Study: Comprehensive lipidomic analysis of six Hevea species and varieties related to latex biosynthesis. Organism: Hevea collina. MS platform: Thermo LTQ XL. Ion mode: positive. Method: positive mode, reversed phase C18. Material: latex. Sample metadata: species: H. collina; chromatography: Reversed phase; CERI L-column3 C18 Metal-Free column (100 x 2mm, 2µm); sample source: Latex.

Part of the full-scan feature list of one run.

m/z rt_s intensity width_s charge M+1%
416.0 503 3.3e3 6 - -
791.4 506 2.4e3 9 - -
1305.9 506 2.3e3 10 - -
221.1 508 4.6e3 3 - -
356.1 508 2.4e3 9 - -
281.1 508 2.7e3 23 - -
223.1 510 3.8e3 59 - -
225.0 510 3.3e3 24 - -
341.1 511 4.9e3 7 - -
429.1 512 4.7e3 31 - -
504.2 513 2.3e3 10 - -
1163.6 513 1.8e3 7 - -
1106.7 515 3.5e3 81 - -
791.4 516 2.8e3 8 - -
299.1 518 7.3e3 32 - -
583.2 520 2.9e3 18 - -
1146.6 520 2.2e3 9 - -
341.1 522 3.8e3 9 - -
359.0 524 5.3e3 65 - -
528.4 524 3.8e3 6 - -
596.2 524 3.7e3 37 - -
341.1 527 4.2e3 6 - -
356.1 528 2.9e3 9 - -
209.1 530 1.9e3 16 - -
746.4 530 1.8e3 7 - -
519.2 531 3.1e3 7 - -
281.0 532 3.9e3 18 - -
621.2 533 3.2e3 10 - -
504.1 533 2.1e3 11 - -
341.1 535 4.0e3 5 - -
203.2 535 2.2e3 9 - -
415.0 536 6.3e3 22 - -
497.2 536 3.1e3 25 - -
519.2 536 2.6e3 24 - -
767.3 537 3.6e3 32 - -
221.1 538 4.1e3 22 - -
341.1 540 4.7e3 19 - -
401.1 541 2.2e3 28 - -
557.3 548 5.3e3 15 - -
745.3 548 4.7e3 36 - -
